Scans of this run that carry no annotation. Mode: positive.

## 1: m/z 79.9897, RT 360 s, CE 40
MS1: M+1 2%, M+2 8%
64.1107:999 72.7650:946 63.9145:916 60.4170:911 61.0426:843

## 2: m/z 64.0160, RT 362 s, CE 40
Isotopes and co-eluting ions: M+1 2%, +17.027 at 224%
55.4397:999 53.6387:771

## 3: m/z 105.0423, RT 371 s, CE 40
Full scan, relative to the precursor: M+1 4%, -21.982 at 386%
64.0160:999 98.8034:160 67.2809:153 79.2663:153 54.3671:150 64.1207:147

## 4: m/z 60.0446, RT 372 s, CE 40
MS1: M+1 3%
60.1866:999

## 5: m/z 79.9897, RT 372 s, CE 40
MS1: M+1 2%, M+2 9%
57.0347:999 56.5381:891 51.2835:827 52.5859:732 56.3390:681 51.9364:657

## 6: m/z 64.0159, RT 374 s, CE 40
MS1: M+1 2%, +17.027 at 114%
60.4246:999 52.8424:939 54.0193:931

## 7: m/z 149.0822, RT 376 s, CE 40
149.0817:999 108.0446:134 90.1239:93 67.8817:76

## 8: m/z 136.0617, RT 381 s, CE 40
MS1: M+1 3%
136.0619:999 119.0353:16

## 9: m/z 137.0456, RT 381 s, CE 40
137.0460:999 71.0490:40

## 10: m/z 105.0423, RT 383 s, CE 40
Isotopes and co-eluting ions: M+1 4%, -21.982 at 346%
64.0159:999 80.3790:224 51.8339:176 50.5395:174

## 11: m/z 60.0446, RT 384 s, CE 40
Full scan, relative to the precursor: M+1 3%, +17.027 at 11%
60.0447:999 51.1210:413

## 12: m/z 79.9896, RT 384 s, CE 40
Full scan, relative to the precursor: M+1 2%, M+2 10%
69.2841:999 71.7027:745

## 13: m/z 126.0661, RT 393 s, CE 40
108.0444:999 126.0664:654 104.0667:100 79.1064:97

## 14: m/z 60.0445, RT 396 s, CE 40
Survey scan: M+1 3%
60.0447:999

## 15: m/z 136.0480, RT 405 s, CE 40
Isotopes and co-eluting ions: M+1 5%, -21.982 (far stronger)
119.0357:999 98.2103:859 60.7605:823 108.3316:796 97.4468:741 66.5465:716 56.1662:683 54.4302:628

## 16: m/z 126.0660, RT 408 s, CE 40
108.0445:999 126.0663:664 84.0551:68 57.0309:67 51.9875:58

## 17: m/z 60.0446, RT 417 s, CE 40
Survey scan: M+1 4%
54.3184:999

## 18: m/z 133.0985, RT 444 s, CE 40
87.0998:999 86.0965:189

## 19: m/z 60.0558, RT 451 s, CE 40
60.0559:999 60.0810:378 60.0447:193

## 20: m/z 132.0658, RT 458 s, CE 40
86.0965:999 69.0700:27

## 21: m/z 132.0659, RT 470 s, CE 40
86.0964:999 69.0701:105

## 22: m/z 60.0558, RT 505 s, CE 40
60.0559:999 56.9399:9 55.9271:7

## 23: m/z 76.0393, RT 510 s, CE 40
58.0654:999

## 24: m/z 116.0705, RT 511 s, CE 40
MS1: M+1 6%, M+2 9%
70.0652:999 116.0706:300

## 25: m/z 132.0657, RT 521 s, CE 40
86.0965:999 69.0701:64

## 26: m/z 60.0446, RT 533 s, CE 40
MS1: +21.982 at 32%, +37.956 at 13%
52.5651:999 54.0192:848 54.0721:828

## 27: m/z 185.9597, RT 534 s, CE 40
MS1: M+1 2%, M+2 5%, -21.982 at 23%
91.8528:999 62.7557:639 64.6741:603 99.4892:598

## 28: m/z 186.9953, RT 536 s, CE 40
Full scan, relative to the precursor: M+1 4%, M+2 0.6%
104.9924:999 85.4760:37 115.5694:33 168.7122:32 56.5925:31 79.1692:29 55.5246:29 50.5211:25

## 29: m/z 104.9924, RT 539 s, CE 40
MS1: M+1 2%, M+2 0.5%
64.0159:999 89.8477:677 66.6236:612 53.7043:539

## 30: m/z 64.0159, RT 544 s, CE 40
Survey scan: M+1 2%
58.3395:999 51.3804:925 51.8632:778

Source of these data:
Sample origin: Mus musculus
Instrument: Thermo Q Exactive Plus Orbitrap
Dose: 20 ng/mL
Time: 16 hours
Material: bone marrow-derived macrophages
Genotype: wild type
Treatment: IL-4
Study: Apolipoprotein E suppresses hyperlipidemia-driven hematopoiesis & inflammation by controlling mitochondrial metabolism
